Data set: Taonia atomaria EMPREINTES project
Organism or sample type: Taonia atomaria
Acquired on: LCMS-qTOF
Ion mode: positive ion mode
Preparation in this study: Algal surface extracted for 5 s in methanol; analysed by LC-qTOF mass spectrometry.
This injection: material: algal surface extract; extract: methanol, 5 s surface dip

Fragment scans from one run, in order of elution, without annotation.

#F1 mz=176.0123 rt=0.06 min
BEGIN PEAKS
(97.0091 100)
(106.9942 79)
(125.0061 45)
(116.9792 42)
(78.9962 29)
(148.0226 7)
(62.9986 6)
(130.0113 5)
(153.0016 5)
(88.9819 4)
(158.0075 3)
(72.9849 3)
(134.9905 3)
END PEAKS

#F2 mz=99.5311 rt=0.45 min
BEGIN PEAKS
(97.0087 100)
(60.0404 43)
(59.0451 31)
(56.9595 17)
(78.9969 12)
(88.0261 8)
(74.0941 7)
(61.0246 6)
(70.0621 4)
END PEAKS

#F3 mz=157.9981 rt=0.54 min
BEGIN PEAKS
(56.9601 100)
(138.9950 89)
(84.9595 53)
(97.0093 41)
(125.0061 30)
(58.0607 28)
(120.9839 15)
(106.9936 14)
(102.9725 14)
(131.9773 12)
(116.9788 12)
(97.9929 11)
(108.9612 11)
(134.0153 11)
END PEAKS

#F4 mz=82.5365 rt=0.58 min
BEGIN PEAKS
(80.0338 100)
(71.0271 20)
(81.0327 12)
(58.9937 8)
END PEAKS

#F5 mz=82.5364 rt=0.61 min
BEGIN PEAKS
(80.0340 100)
(71.0272 37)
(81.0332 17)
(58.9935 10)
(77.0075 9)
(78.0318 8)
(72.0262 5)
END PEAKS

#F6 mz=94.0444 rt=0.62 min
BEGIN PEAKS
(80.0339 100)
(71.0272 89)
(81.0330 16)
(72.0262 15)
(58.9935 12)
(62.0203 11)
(82.0134 9)
(89.0403 7)
(77.0073 7)
(69.0247 4)
END PEAKS

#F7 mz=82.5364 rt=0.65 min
BEGIN PEAKS
(80.0337 100)
(71.0270 48)
(81.0327 22)
(72.0251 12)
END PEAKS

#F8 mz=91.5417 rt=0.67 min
BEGIN PEAKS
(80.0337 100)
(89.0401 36)
(71.0269 27)
(62.9786 5)
END PEAKS

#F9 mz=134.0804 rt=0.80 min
BEGIN PEAKS
(58.0607 100)
(80.0339 15)
(72.0789 7)
(62.0567 7)
(89.0399 6)
(116.0737 5)
(71.0272 5)
(73.0268 4)
(117.0816 4)
END PEAKS

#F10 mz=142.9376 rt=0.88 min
BEGIN PEAKS
(88.0237 100)
(97.0302 87)
(56.9601 37)
(118.0383 14)
(120.0278 13)
(79.0174 10)
(111.0419 6)
(102.0153 6)
(122.0226 5)
(70.0103 4)
(84.9597 4)
(99.0054 4)
(123.0181 3)
(100.0339 3)
END PEAKS

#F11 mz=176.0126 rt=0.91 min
BEGIN PEAKS
(106.9942 100)
(97.0093 95)
(125.0059 72)
(116.9792 60)
(78.9963 22)
(148.0230 10)
(146.0338 10)
(143.0174 6)
(130.0116 6)
(123.0171 5)
(153.0020 5)
(128.0228 5)
(110.0114 5)
(88.9819 4)
END PEAKS

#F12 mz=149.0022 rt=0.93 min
BEGIN PEAKS
(97.0091 100)
(122.0227 29)
(123.0175 27)
(120.0274 20)
(78.9966 19)
(99.0050 15)
(88.9823 13)
(88.0140 10)
(124.0186 9)
(96.0108 9)
(125.0152 9)
(104.0103 9)
(87.0044 8)
(113.9663 8)
END PEAKS

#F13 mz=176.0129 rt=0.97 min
BEGIN PEAKS
(97.0092 100)
(106.9943 91)
(125.0061 57)
(116.9793 48)
(78.9963 25)
(148.0231 11)
(130.0117 7)
(153.0020 6)
(146.0342 5)
(143.0173 4)
(134.9905 4)
(62.9988 4)
(158.0075 4)
(110.0112 4)
END PEAKS

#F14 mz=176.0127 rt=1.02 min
BEGIN PEAKS
(97.0091 100)
(106.9942 76)
(125.0059 51)
(116.9792 41)
(78.9963 22)
(148.0227 9)
(130.0113 7)
(153.0018 5)
(146.0342 4)
(72.9849 4)
(88.9818 4)
(62.9987 3)
(143.0170 3)
END PEAKS

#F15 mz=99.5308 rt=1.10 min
BEGIN PEAKS
(97.0095 100)
(60.0403 72)
(55.0485 7)
(78.9969 7)
(56.9602 7)
(45.0251 5)
(58.0248 5)
END PEAKS

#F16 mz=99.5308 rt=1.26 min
BEGIN PEAKS
(97.0093 100)
(60.0401 64)
(59.0449 22)
(88.0239 17)
(56.9600 16)
(80.9728 13)
(62.9263 7)
(53.0301 3)
END PEAKS

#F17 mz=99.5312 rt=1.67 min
BEGIN PEAKS
(97.0090 100)
(60.0401 22)
(56.9606 14)
(80.9736 5)
END PEAKS

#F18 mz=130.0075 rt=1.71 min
BEGIN PEAKS
(96.0107 100)
(87.0045 78)
(97.0299 77)
(88.0238 51)
(56.9601 48)
(113.9658 41)
(105.0168 25)
(108.9602 12)
(126.9726 8)
(122.9679 8)
(95.0132 7)
(74.9738 7)
(57.0649 6)
(110.0228 5)
END PEAKS

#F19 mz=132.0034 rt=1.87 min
BEGIN PEAKS
(96.0111 100)
(56.9600 97)
(87.0045 68)
(97.0301 66)
(113.9662 44)
(88.0239 42)
(108.9602 27)
(105.0167 20)
(126.9728 18)
(72.9362 15)
(99.0157 11)
(90.9491 9)
(122.9682 6)
(80.0340 4)
END PEAKS

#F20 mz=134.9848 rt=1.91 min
BEGIN PEAKS
(56.9599 100)
(80.0339 57)
(89.0403 27)
(94.0462 13)
(71.0272 12)
(81.0327 11)
(74.9738 6)
(116.9687 5)
(90.0397 4)
(92.0444 4)
(118.0376 4)
(97.0096 4)
END PEAKS

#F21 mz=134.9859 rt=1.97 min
BEGIN PEAKS
(56.9600 100)
(80.0339 78)
(89.0405 29)
(94.0462 19)
(71.0270 15)
(116.9688 8)
(81.0322 7)
(74.9742 6)
(97.0091 6)
(83.0378 5)
(118.0375 4)
(90.0394 4)
(72.0262 3)
(108.9609 3)
END PEAKS

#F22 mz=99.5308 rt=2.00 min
BEGIN PEAKS
(97.0093 100)
(60.0400 24)
(56.9604 21)
(80.9733 10)
(78.9951 6)
(58.0606 6)
(62.9254 5)
END PEAKS

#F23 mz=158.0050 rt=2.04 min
BEGIN PEAKS
(138.9952 100)
(56.9600 98)
(84.9595 98)
(97.0089 50)
(125.0057 34)
(58.0605 28)
(130.9852 22)
(102.9724 17)
(120.9840 16)
(106.9946 15)
(116.9787 12)
(113.0389 11)
(108.9610 11)
(131.9772 10)
END PEAKS

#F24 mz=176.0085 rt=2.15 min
BEGIN PEAKS
(97.0091 100)
(106.9942 73)
(125.0060 44)
(116.9792 41)
(78.9962 28)
(148.0227 6)
(130.0116 5)
(62.9986 5)
(153.0014 4)
(72.9849 4)
(134.9905 3)
END PEAKS

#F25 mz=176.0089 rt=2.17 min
BEGIN PEAKS
(97.0091 100)
(106.9942 80)
(125.0059 47)
(116.9791 45)
(78.9962 29)
(148.0226 7)
(130.0113 6)
(153.0015 5)
(62.9987 5)
(72.9847 4)
(88.9819 4)
(134.9907 4)
(158.0071 3)
END PEAKS

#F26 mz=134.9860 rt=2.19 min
BEGIN PEAKS
(56.9600 100)
(80.0338 63)
(89.0404 34)
(71.0269 27)
(94.0462 11)
(81.0330 10)
(116.9691 8)
(90.0402 7)
(97.0088 6)
(118.0383 4)
(110.9976 4)
(74.9743 4)
END PEAKS

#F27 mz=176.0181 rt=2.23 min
BEGIN PEAKS
(97.0091 100)
(106.9942 75)
(125.0060 46)
(116.9791 42)
(78.9961 28)
(148.0229 7)
(62.9986 6)
(130.0113 5)
(153.0019 5)
(72.9849 4)
(88.9819 3)
(134.9908 3)
END PEAKS

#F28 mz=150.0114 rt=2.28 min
BEGIN PEAKS
(97.0090 100)
(122.0224 46)
(99.0051 32)
(78.9961 19)
(88.0142 18)
(104.0105 16)
(96.0108 16)
(80.9921 12)
(125.0062 10)
(56.9600 10)
(113.9661 9)
(120.0272 9)
(87.0045 9)
(88.9817 8)
END PEAKS

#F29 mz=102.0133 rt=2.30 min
BEGIN PEAKS
(60.0405 100)
(100.0776 75)
(58.0597 38)
(60.0767 31)
(80.0341 21)
(56.9598 17)
(74.0951 16)
(97.0073 15)
(61.0370 14)
(85.0270 13)
(55.0486 11)
(46.0566 8)
END PEAKS

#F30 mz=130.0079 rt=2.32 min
BEGIN PEAKS
(96.0106 100)
(97.0298 64)
(87.0045 62)
(56.9601 55)
(88.0237 49)
(113.9666 44)
(105.0166 20)
(108.9614 13)
(77.9978 11)
(122.9673 8)
(68.9916 8)
(79.0171 7)
(90.9495 7)
(72.9353 6)
END PEAKS

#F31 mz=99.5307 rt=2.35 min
BEGIN PEAKS
(97.0092 100)
(60.0405 55)
(56.9604 16)
(80.9730 9)
(62.9253 8)
(69.0297 6)
(58.0244 5)
(88.0232 5)
END PEAKS

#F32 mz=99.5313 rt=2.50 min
BEGIN PEAKS
(97.0088 100)
(56.9595 29)
(60.0403 27)
(71.0470 7)
(62.9256 6)
(55.0483 4)
(78.9973 4)
(80.9728 4)
END PEAKS

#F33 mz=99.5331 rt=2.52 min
BEGIN PEAKS
(97.0091 100)
(60.0402 51)
(56.9595 11)
(55.0488 8)
(88.0237 5)
(96.0236 4)
END PEAKS

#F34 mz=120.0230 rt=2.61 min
BEGIN PEAKS
(97.0090 100)
(120.0266 29)
(97.0298 16)
(102.0147 10)
(88.0236 10)
(56.9601 7)
(78.9960 6)
END PEAKS

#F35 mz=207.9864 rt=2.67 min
BEGIN PEAKS
(184.9743 100)
(174.9898 76)
(84.9598 71)
(138.9956 64)
(156.9791 20)
(162.0121 18)
(166.9633 18)
(120.9841 12)
(202.9850 11)
(125.9894 10)
(163.0236 9)
(102.9727 8)
(176.9855 7)
(145.0121 7)
END PEAKS

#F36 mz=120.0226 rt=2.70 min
BEGIN PEAKS
(97.0090 100)
(102.0151 14)
(88.0239 11)
(56.9602 8)
(78.9962 7)
(115.0206 4)
END PEAKS

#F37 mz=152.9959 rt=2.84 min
BEGIN PEAKS
(97.0093 100)
(125.0063 26)
(78.9964 22)
(106.9943 13)
(56.9600 9)
(96.0110 7)
(87.0047 6)
(116.9793 6)
(97.0303 6)
(113.9666 5)
END PEAKS

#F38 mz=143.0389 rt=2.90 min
BEGIN PEAKS
(88.0239 100)
(56.9601 59)
(97.0304 38)
(79.0175 30)
(70.0107 9)
(120.0272 7)
(102.0149 5)
(99.0050 3)
END PEAKS

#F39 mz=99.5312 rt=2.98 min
BEGIN PEAKS
(97.0090 100)
(59.0452 19)
(60.0404 15)
(56.9598 14)
END PEAKS

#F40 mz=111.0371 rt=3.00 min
BEGIN PEAKS
(56.9601 100)
(88.0239 15)
(97.0304 14)
(96.0108 12)
(74.9736 5)
(92.9867 4)
(108.9602 4)
(105.0169 4)
END PEAKS

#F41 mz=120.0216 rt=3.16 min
BEGIN PEAKS
(97.0091 100)
(97.0300 11)
(88.0237 9)
(102.0146 9)
(56.9599 7)
(78.9964 6)
END PEAKS

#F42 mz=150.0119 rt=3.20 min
BEGIN PEAKS
(97.0092 100)
(122.0224 49)
(99.0052 29)
(78.9964 20)
(87.0045 14)
(88.0140 13)
(104.0111 12)
(96.0108 12)
(56.9598 10)
(80.9919 10)
(125.0061 10)
(132.0072 9)
(88.9817 8)
(113.9662 8)
END PEAKS

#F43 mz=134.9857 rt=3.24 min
BEGIN PEAKS
(56.9600 100)
(80.0341 48)
(89.0405 28)
(71.0273 20)
(94.0462 10)
(116.9698 7)
(83.0375 7)
(97.0090 6)
(81.0330 5)
(110.9990 4)
(100.0299 3)
END PEAKS

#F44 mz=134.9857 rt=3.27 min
BEGIN PEAKS
(56.9600 100)
(80.0339 64)
(71.0269 21)
(89.0404 19)
(94.0465 9)
(97.0083 7)
(116.9698 7)
(74.9740 7)
(81.0332 6)
(103.0532 5)
(118.0378 3)
(108.9607 3)
(90.0398 3)
END PEAKS

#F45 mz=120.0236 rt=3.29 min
BEGIN PEAKS
(97.0093 100)
(120.0267 29)
(102.0145 11)
(88.0241 9)
(78.9962 6)
(56.9600 5)
END PEAKS

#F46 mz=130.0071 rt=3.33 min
BEGIN PEAKS
(96.0104 100)
(97.0296 76)
(56.9598 66)
(87.0044 49)
(88.0235 42)
(113.9660 39)
(105.0169 21)
(77.9978 8)
(122.9664 6)
(126.9712 5)
(74.9744 5)
(99.0146 4)
(68.9908 4)
(110.0226 4)
END PEAKS

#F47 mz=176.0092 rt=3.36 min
BEGIN PEAKS
(97.0091 100)
(106.9942 74)
(125.0060 44)
(116.9792 42)
(78.9962 29)
(148.0226 8)
(130.0115 6)
(62.9986 5)
(153.0014 4)
(72.9849 4)
(88.9819 4)
(134.9907 4)
END PEAKS

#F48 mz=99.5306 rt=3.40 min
BEGIN PEAKS
(97.0090 100)
(60.0400 38)
(55.0494 11)
(78.9957 6)
(80.9909 5)
(72.9356 3)
END PEAKS

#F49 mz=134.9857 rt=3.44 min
BEGIN PEAKS
(56.9599 100)
(80.0340 57)
(89.0403 30)
(71.0272 15)
(94.0466 12)
(116.9695 11)
(97.0093 7)
(81.0331 7)
(74.9743 4)
(72.0264 4)
(118.0374 4)
END PEAKS

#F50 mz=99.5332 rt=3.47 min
BEGIN PEAKS
(97.0095 100)
(60.0402 34)
(56.9600 15)
(78.9937 7)
(70.0103 4)
(46.0580 3)
END PEAKS

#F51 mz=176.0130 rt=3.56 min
BEGIN PEAKS
(97.0091 100)
(106.9943 78)
(125.0060 47)
(116.9793 43)
(78.9962 30)
(148.0230 7)
(62.9986 6)
(130.0115 5)
(153.0020 4)
(72.9850 4)
(88.9819 4)
(134.9907 3)
END PEAKS

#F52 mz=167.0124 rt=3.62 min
BEGIN PEAKS
(150.0183 100)
(84.9596 96)
(138.9955 77)
(116.9693 70)
(122.0225 62)
(132.0071 50)
(99.0051 39)
(80.9448 34)
(146.0340 33)
(144.9657 32)
(139.9861 31)
(88.0145 22)
(110.0113 22)
(111.9977 22)
END PEAKS

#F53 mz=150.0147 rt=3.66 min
BEGIN PEAKS
(97.0093 100)
(122.0223 41)
(99.0049 31)
(150.0185 20)
(78.9964 19)
(88.0141 15)
(104.0107 14)
(87.0044 13)
(96.0108 13)
(56.9602 12)
(80.9921 11)
(120.0267 9)
(113.9660 8)
(125.0060 8)
END PEAKS

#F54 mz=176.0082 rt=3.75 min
BEGIN PEAKS
(97.0092 100)
(106.9942 75)
(125.0060 45)
(116.9792 43)
(78.9963 29)
(148.0227 6)
(130.0115 5)
(62.9986 5)
(72.9848 4)
(153.0021 4)
(88.9819 3)
(158.0073 3)
(134.9908 3)
END PEAKS

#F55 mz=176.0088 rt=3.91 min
BEGIN PEAKS
(97.0092 100)
(106.9942 73)
(125.0061 44)
(116.9792 40)
(78.9963 29)
(148.0230 6)
(62.9986 6)
(130.0113 5)
(72.9848 4)
(153.0021 4)
(134.9905 3)
(88.9819 3)
END PEAKS

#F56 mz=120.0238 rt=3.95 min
BEGIN PEAKS
(97.0092 100)
(120.0271 29)
(102.0150 11)
(88.0237 11)
(97.0301 10)
(56.9600 8)
(78.9960 7)
(60.9823 4)
(84.9600 4)
END PEAKS

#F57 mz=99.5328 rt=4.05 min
BEGIN PEAKS
(97.0091 100)
(60.0405 24)
(59.0448 18)
(56.9601 9)
(78.9962 7)
END PEAKS

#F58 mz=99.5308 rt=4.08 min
BEGIN PEAKS
(97.0091 100)
(60.0403 30)
(56.9601 14)
(78.9963 10)
(80.9742 9)
(88.0247 3)
(61.0366 3)
END PEAKS

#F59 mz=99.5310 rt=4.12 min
BEGIN PEAKS
(97.0092 100)
(60.0406 66)
(59.0451 22)
(56.9593 18)
(95.0205 10)
(78.9952 10)
(55.0492 6)
(70.0624 4)
END PEAKS

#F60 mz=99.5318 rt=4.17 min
BEGIN PEAKS
(97.0093 100)
(60.0409 60)
(56.9599 34)
(59.0451 22)
(70.0644 6)
(55.0485 6)
(78.9934 4)
END PEAKS

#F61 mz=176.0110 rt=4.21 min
BEGIN PEAKS
(97.0092 100)
(106.9943 72)
(125.0062 42)
(116.9793 39)
(78.9963 30)
(62.9986 6)
(148.0230 6)
(130.0117 4)
(153.0021 4)
(72.9849 4)
(88.9819 4)
(134.9906 3)
END PEAKS

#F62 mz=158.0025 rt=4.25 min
BEGIN PEAKS
(56.9600 100)
(138.9952 31)
(84.9596 29)
(58.0611 25)
(97.0087 24)
(125.0054 23)
(106.9937 11)
(97.9935 11)
(113.0385 11)
(134.0163 9)
(120.9845 9)
(130.9857 8)
(102.9717 7)
(116.9793 6)
END PEAKS

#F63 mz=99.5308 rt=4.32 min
BEGIN PEAKS
(97.0091 100)
(60.0406 67)
(56.9596 31)
(59.0447 19)
(55.0485 11)
(78.9969 9)
END PEAKS

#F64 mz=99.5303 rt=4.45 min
BEGIN PEAKS
(97.0095 100)
(60.0402 61)
(56.9600 43)
(80.9721 8)
(72.0784 8)
(58.0612 8)
(62.9248 7)
(88.0227 7)
(78.9980 5)
END PEAKS

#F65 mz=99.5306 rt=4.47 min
BEGIN PEAKS
(97.0094 100)
(60.0405 43)
(56.9600 39)
(59.0445 27)
(58.0256 6)
(80.9744 6)
(69.0340 5)
END PEAKS

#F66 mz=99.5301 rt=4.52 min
BEGIN PEAKS
(97.0089 100)
(60.0405 96)
(56.9601 72)
(59.0451 52)
(55.0486 21)
(78.9971 15)
(88.0235 14)
(83.0859 10)
(80.9930 9)
(96.0109 6)
(61.0436 5)
(74.0603 4)
END PEAKS

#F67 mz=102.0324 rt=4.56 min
BEGIN PEAKS
(100.0779 100)
(60.0401 78)
(58.0606 42)
(97.0303 22)
(80.0338 13)
(61.0361 12)
(55.0491 11)
(71.9493 7)
(84.9607 6)
(69.0301 4)
END PEAKS

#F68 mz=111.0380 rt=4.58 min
BEGIN PEAKS
(56.9601 100)
(96.0100 26)
(88.0231 16)
(97.0295 15)
(87.0043 12)
(105.0161 6)
(77.9982 4)
(71.0269 3)
END PEAKS

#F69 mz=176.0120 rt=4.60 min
BEGIN PEAKS
(97.0090 100)
(106.9942 80)
(125.0060 46)
(116.9791 45)
(78.9962 32)
(148.0225 6)
(62.9986 6)
(130.0114 6)
(72.9847 4)
(153.0016 4)
(134.9907 4)
(88.9817 4)
END PEAKS

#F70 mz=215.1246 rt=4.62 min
BEGIN PEAKS
(125.0060 100)
(106.9942 96)
(176.0181 79)
(158.0072 76)
(116.9792 61)
(84.9597 53)
(138.9951 40)
(97.0091 34)
(148.0223 25)
(166.0334 19)
(162.0118 11)
(130.0116 11)
(150.0184 10)
(120.9840 10)
END PEAKS

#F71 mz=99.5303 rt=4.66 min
BEGIN PEAKS
(60.0401 100)
(97.0090 74)
(59.0448 71)
(56.9599 68)
(58.0240 18)
(55.0496 10)
(62.9262 6)
(70.0624 5)
END PEAKS

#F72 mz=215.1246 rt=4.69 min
BEGIN PEAKS
(106.9942 100)
(125.0058 85)
(176.0180 80)
(158.0072 80)
(116.9790 60)
(84.9597 53)
(97.0093 31)
(138.9953 29)
(148.0227 21)
(166.0339 18)
(150.0181 14)
(130.0113 13)
(162.0120 9)
(132.0072 8)
END PEAKS

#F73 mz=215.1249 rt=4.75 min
BEGIN PEAKS
(125.0059 100)
(106.9942 99)
(176.0180 89)
(158.0072 73)
(84.9599 64)
(116.9793 58)
(97.0094 35)
(138.9953 33)
(148.0228 25)
(166.0337 21)
(150.0185 14)
(130.0114 12)
(153.0013 10)
(162.0119 10)
END PEAKS

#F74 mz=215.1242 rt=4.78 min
BEGIN PEAKS
(125.0063 100)
(106.9943 89)
(176.0184 80)
(158.0073 77)
(84.9596 58)
(116.9794 57)
(138.9957 34)
(97.0091 29)
(148.0230 24)
(166.0343 19)
(150.0189 16)
(162.0124 13)
(130.0120 12)
(125.9896 9)
END PEAKS

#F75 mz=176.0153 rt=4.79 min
BEGIN PEAKS
(97.0092 100)
(106.9943 78)
(125.0061 44)
(116.9793 41)
(78.9963 31)
(62.9986 6)
(148.0230 6)
(130.0115 5)
(72.9848 4)
(88.9818 4)
(153.0021 4)
(134.9908 3)
END PEAKS

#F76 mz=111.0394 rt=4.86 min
BEGIN PEAKS
(56.9601 100)
(96.0110 49)
(87.0037 28)
(97.0296 26)
(74.9738 10)
(69.0415 7)
(105.0166 6)
(108.9613 5)
(53.0324 4)
END PEAKS

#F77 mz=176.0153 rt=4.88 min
BEGIN PEAKS
(97.0093 100)
(106.9943 70)
(125.0062 39)
(116.9792 36)
(78.9964 30)
(148.0232 6)
(62.9986 5)
(130.0116 4)
(72.9848 4)
(153.0022 3)
(134.9907 3)
END PEAKS

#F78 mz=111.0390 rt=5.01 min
BEGIN PEAKS
(56.9602 100)
(87.0046 32)
(96.0110 32)
(105.0165 17)
(97.0301 15)
(108.9611 13)
(88.0242 11)
(74.9733 7)
(67.0515 6)
(92.9866 5)
(69.0424 4)
END PEAKS

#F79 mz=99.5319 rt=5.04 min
BEGIN PEAKS
(60.0403 100)
(56.9600 89)
(59.0446 72)
(97.0088 44)
(58.0248 10)
(55.0488 10)
(69.0291 7)
END PEAKS

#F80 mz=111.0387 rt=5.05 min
BEGIN PEAKS
(56.9601 100)
(96.0109 47)
(97.0306 24)
(87.0047 21)
(108.9612 9)
(105.0163 9)
(70.0626 4)
(68.0473 4)
(95.0238 4)
(79.0536 3)
END PEAKS

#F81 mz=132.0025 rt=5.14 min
BEGIN PEAKS
(96.0110 100)
(87.0046 75)
(56.9602 66)
(113.9667 47)
(97.0300 30)
(105.0174 21)
(88.0239 20)
(126.9720 10)
(90.9479 10)
(122.9673 9)
(108.9608 9)
(72.9355 8)
(77.9982 8)
(80.0342 7)
END PEAKS

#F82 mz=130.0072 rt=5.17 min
BEGIN PEAKS
(96.0107 100)
(87.0045 67)
(113.9660 43)
(97.0299 26)
(105.0173 23)
(77.9981 12)
(56.9601 11)
(88.0235 10)
(122.0224 9)
(68.9912 6)
(99.0150 5)
(126.9720 5)
END PEAKS

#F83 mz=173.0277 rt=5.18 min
BEGIN PEAKS
(97.0092 100)
(150.0185 62)
(122.0226 58)
(132.0071 45)
(125.0060 42)
(106.9942 42)
(99.0052 36)
(88.0142 35)
(78.9963 29)
(104.0106 26)
(116.9792 26)
(148.0225 19)
(80.9923 14)
(130.0115 14)
END PEAKS

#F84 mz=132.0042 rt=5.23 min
BEGIN PEAKS
(96.0107 100)
(87.0043 66)
(56.9601 54)
(113.9668 43)
(97.0300 28)
(105.0170 26)
(108.9605 12)
(126.9722 10)
(72.9357 9)
(122.9674 9)
(77.9979 8)
(88.0236 8)
(99.0138 7)
(106.0173 6)
END PEAKS

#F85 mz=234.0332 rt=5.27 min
BEGIN PEAKS
(212.9693 100)
(125.0057 99)
(176.0175 90)
(194.9702 89)
(184.9751 65)
(106.9938 48)
(209.0107 43)
(167.9815 42)
(168.9793 40)
(229.0339 38)
(158.0084 37)
(165.0384 33)
(147.0278 26)
(97.0090 25)
END PEAKS

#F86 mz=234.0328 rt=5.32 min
BEGIN PEAKS
(176.0186 100)
(212.9697 95)
(194.9709 84)
(158.0074 80)
(125.0056 78)
(168.9787 63)
(184.9741 58)
(167.9814 55)
(106.9942 48)
(209.0115 31)
(165.0376 31)
(57.0652 27)
(229.0339 26)
(139.9856 25)
END PEAKS

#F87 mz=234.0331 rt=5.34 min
BEGIN PEAKS
(194.9707 100)
(212.9687 99)
(176.0182 97)
(125.0059 92)
(184.9751 75)
(167.9807 58)
(158.0065 56)
(209.0110 53)
(168.9790 51)
(106.9944 50)
(165.0195 33)
(174.9900 33)
(150.0192 30)
(97.0087 28)
END PEAKS

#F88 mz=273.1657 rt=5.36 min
BEGIN PEAKS
(234.9565 100)
(229.0337 93)
(252.9673 53)
(271.1559 32)
(105.0357 29)
(211.0236 28)
(226.9700 22)
(228.9663 19)
(193.0125 18)
(216.9460 16)
(198.9363 14)
(208.9602 14)
(226.0518 10)
(84.9592 10)
END PEAKS

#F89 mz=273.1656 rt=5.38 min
BEGIN PEAKS
(229.0336 100)
(234.9562 96)
(252.9664 60)
(271.1565 47)
(211.0229 46)
(216.9448 25)
(226.9708 22)
(228.9659 21)
(105.0355 21)
(198.9357 19)
(193.0120 17)
(226.0505 16)
(208.9604 13)
(230.9973 12)
END PEAKS

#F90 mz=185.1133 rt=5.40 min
BEGIN PEAKS
(84.9598 100)
(138.9953 74)
(162.0120 19)
(120.9841 16)
(97.9706 15)
(102.9719 15)
(125.9893 12)
(154.0801 11)
(131.9785 8)
(174.9901 7)
(144.0010 7)
(108.9608 7)
(157.0063 7)
(126.9724 5)
END PEAKS

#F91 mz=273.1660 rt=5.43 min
BEGIN PEAKS
(229.0338 100)
(234.9564 81)
(252.9671 48)
(271.1555 45)
(211.0231 34)
(105.0359 27)
(216.9458 23)
(226.9711 22)
(193.0129 22)
(208.9610 17)
(198.9355 14)
(226.0497 14)
(210.9551 13)
(212.9698 11)
END PEAKS
